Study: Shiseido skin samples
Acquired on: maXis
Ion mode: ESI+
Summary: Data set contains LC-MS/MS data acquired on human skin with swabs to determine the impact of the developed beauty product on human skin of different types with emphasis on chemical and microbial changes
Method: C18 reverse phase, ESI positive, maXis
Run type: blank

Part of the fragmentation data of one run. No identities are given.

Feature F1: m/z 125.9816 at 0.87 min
strong (>30%): 126.013 125.088 125.026 124.998

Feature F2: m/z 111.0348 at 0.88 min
strong (>30%): 99.530
weak (<5%): 99.631

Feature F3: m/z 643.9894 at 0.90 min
strong (>30%): 578.788 517.451 435.851 310.903 231.036

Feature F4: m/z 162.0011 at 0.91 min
strong (>30%): 162.005 143.996 84.958
medium (5-30%): 152.951 102.970
weak (<5%): 107.999

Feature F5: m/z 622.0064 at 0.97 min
strong (>30%): 558.010 540.003 480.000 477.990 475.999 413.970 394.967 393.985 333.954 331.969 294.944 290.008 274.945 115.035
medium (5-30%): 558.051 391.972 267.935 184.973

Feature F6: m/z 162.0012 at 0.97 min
strong (>30%): 143.997
medium (5-30%): 143.087 125.991 102.977 84.959

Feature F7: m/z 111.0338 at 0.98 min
strong (>30%): 99.529 98.513 90.568 90.525 87.009
medium (5-30%): 101.668 94.886 79.024

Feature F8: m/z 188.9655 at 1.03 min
strong (>30%): 170.958 162.006 125.987
medium (5-30%): 185.964 172.966 148.976 143.997 121.967 84.960

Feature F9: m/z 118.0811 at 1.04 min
strong (>30%): 118.084
medium (5-30%): 107.038

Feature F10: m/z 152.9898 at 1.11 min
strong (>30%): 142.985 125.007 124.955 78.995

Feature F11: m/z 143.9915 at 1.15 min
strong (>30%): 134.979 126.990 84.962 83.021

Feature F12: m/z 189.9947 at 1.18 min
strong (>30%): 162.004 84.962
medium (5-30%): 189.997 170.963 154.959 149.178

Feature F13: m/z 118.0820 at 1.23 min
strong (>30%): 118.085
medium (5-30%): 115.503

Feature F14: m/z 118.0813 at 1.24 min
strong (>30%): 118.085
medium (5-30%): 99.045 84.957

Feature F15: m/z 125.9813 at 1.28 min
strong (>30%): 107.972 100.987 88.989
medium (5-30%): 99.003 78.994

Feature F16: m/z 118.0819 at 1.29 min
strong (>30%): 118.085
medium (5-30%): 117.947

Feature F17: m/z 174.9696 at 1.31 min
strong (>30%): 158.004 146.032 142.985 116.972 115.039

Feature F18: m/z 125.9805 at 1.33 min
strong (>30%): 125.984 108.989 107.971 84.957

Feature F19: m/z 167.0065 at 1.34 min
strong (>30%): 149.974 149.007 148.976 133.050 131.926 120.978 84.956
medium (5-30%): 154.170

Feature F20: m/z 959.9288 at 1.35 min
strong (>30%): 957.994 850.667 789.972 724.776 570.811 526.292 466.791
medium (5-30%): 527.122

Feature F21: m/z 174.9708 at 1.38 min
strong (>30%): 163.039 156.961 152.996 138.962 106.992

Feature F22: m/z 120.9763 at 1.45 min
strong (>30%): 120.980 102.970 84.958 79.018
medium (5-30%): 84.979
weak (<5%): 103.001 85.102

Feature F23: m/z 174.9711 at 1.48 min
strong (>30%): 156.972 138.965 78.994
medium (5-30%): 164.956 157.009 136.828 131.931

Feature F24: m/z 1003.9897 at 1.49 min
strong (>30%): 943.983
medium (5-30%): 946.025 945.002 944.163 853.649 824.680 809.211 229.924 213.051 83.059
weak (<5%): 754.764 750.785

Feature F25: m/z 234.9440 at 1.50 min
strong (>30%): 217.962 212.945 198.926 174.140
medium (5-30%): 231.887 222.941 108.105

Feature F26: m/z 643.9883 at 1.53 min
strong (>30%): 598.782 531.935 527.794 514.436 506.843 500.831 321.232
medium (5-30%): 503.807 465.536 409.336 380.967 202.779

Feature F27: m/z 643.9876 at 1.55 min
strong (>30%): 574.735 564.824 534.309 472.819 468.855 466.863 430.930 430.348 340.339 303.842
medium (5-30%): 562.836 496.745 404.806

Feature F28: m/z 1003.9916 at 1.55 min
strong (>30%): 944.998 943.980
medium (5-30%): 946.198 945.991 921.982 903.065 902.036 868.664 833.258 826.661 712.788 701.694 644.695 510.795 84.911
weak (<5%): 957.978 876.096 385.239

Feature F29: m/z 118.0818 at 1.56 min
strong (>30%): 102.053

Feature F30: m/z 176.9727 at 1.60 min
strong (>30%): 168.919 160.100 158.966 150.013 124.947 78.995

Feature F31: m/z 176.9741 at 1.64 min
strong (>30%): 159.967 159.043 159.021 149.021 142.983 141.050 134.940 133.980 131.976 125.004 116.971 115.968
medium (5-30%): 142.948 135.960 132.044

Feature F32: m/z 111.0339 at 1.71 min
strong (>30%): 99.012 88.021 88.003 87.002 83.047
medium (5-30%): 92.881 88.101

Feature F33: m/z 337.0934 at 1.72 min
strong (>30%): 320.932 318.940 308.905 275.036 204.092

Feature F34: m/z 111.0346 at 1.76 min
strong (>30%): 99.009 97.025 91.869

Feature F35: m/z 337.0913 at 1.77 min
strong (>30%): 335.176 334.941 278.900 272.879
medium (5-30%): 297.755 282.902 279.857

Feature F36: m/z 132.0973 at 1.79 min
strong (>30%): 132.099 86.095
medium (5-30%): 128.144 113.957 108.960

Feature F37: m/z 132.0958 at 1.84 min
strong (>30%): 113.959
medium (5-30%): 106.871

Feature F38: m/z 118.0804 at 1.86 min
strong (>30%): 118.084
medium (5-30%): 112.279 92.640

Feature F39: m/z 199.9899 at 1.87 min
strong (>30%): 199.993 194.900 174.966
medium (5-30%): 181.118 177.978 176.987 159.973 141.955 107.050

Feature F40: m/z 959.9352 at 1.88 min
strong (>30%): 862.180 848.648 825.932 799.133 792.090 765.820 764.975 713.712 713.177 565.945 526.757
medium (5-30%): 957.992 949.147 866.672 719.658 342.858 212.921

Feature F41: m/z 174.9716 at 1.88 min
strong (>30%): 174.972
medium (5-30%): 157.999 156.967 155.977 141.956 130.034 124.999

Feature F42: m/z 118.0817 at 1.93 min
strong (>30%): 118.084
medium (5-30%): 99.045

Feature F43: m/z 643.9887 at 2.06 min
strong (>30%): 626.341 563.266 483.863 465.417 424.878 371.801 244.911
medium (5-30%): 519.798 404.332 374.336 342.879

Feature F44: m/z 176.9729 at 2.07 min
strong (>30%): 174.984 159.974 158.968 148.026 128.947 125.002 116.975 106.994

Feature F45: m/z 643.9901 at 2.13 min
strong (>30%): 628.958 577.901 548.795 545.107 536.783 506.907 496.756 484.809 473.883 446.884 415.342 411.804 408.809 406.489 366.783
medium (5-30%): 585.350 577.435 312.859

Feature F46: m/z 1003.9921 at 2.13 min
strong (>30%): 945.000 943.992
medium (5-30%): 947.010 945.075 944.074 851.149 620.715 588.762
weak (<5%): 923.014

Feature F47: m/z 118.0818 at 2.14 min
strong (>30%): 82.010

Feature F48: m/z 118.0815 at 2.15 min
strong (>30%): 118.088

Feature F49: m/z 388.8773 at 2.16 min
strong (>30%): 377.250 372.266 371.892 370.888 362.932 359.254 353.025 352.901 343.414 314.830 284.855

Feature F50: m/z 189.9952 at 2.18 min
strong (>30%): 170.964
medium (5-30%): 165.965 143.990 84.960

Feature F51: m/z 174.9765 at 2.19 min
strong (>30%): 158.971 158.005 156.961 134.992 130.036
medium (5-30%): 114.086

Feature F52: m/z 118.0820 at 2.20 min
strong (>30%): 118.084
medium (5-30%): 83.014

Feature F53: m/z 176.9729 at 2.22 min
strong (>30%): 174.974 157.998 142.980 141.962 133.979
medium (5-30%): 150.051 88.930

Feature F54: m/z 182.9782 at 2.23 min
strong (>30%): 159.964 148.975 141.958 124.975
medium (5-30%): 160.865 97.967

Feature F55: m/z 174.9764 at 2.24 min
strong (>30%): 157.985 156.959 151.936 128.017 125.002 106.991 97.007

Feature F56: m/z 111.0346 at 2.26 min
strong (>30%): 100.032 97.034 88.021 79.017 74.975
medium (5-30%): 93.920 92.984 89.025

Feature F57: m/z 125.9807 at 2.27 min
strong (>30%): 117.019 89.960
medium (5-30%): 108.972

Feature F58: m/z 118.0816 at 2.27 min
strong (>30%): 118.083
medium (5-30%): 102.033

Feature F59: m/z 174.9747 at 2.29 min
strong (>30%): 174.976
medium (5-30%): 158.004 156.968 146.032 115.071

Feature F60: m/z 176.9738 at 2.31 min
strong (>30%): 159.962 158.970 158.002 142.975 141.936 131.979 122.949 97.004

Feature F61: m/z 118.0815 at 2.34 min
strong (>30%): 118.085
weak (<5%): 102.494

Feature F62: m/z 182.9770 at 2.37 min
strong (>30%): 177.981 173.098 159.969
medium (5-30%): 133.979 121.063 97.965

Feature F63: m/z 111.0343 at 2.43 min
strong (>30%): 100.030 97.028 74.931
medium (5-30%): 78.899

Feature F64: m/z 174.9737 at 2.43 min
strong (>30%): 157.988 132.961 116.990 106.993

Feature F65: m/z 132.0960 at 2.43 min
strong (>30%): 113.964 109.027 86.097
medium (5-30%): 99.853

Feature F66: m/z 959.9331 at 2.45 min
strong (>30%): 957.993 957.960 940.975 923.020 895.629 872.069 778.071 763.711 761.236 709.721 671.953 498.492
medium (5-30%): 871.996 865.836 721.682 247.727 247.220 247.192

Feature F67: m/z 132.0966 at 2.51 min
strong (>30%): 132.100 113.961 86.095

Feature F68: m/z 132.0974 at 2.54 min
strong (>30%): 115.999 86.095

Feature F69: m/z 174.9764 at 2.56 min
strong (>30%): 158.000 157.932 156.960 153.001 150.048 149.055 139.962 132.061 130.043
medium (5-30%): 148.953

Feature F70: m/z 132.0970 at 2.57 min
strong (>30%): 86.098

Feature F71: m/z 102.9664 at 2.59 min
strong (>30%): 97.026 84.981 84.960
medium (5-30%): 102.968

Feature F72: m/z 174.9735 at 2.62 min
strong (>30%): 156.967 138.961

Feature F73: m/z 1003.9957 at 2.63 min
strong (>30%): 943.990
medium (5-30%): 945.019 944.963 930.590 872.642 840.769 822.284 816.886 769.781 735.743 732.177 720.670 718.617 658.770 625.168 511.373 462.866 84.911

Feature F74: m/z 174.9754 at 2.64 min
strong (>30%): 157.963 156.977
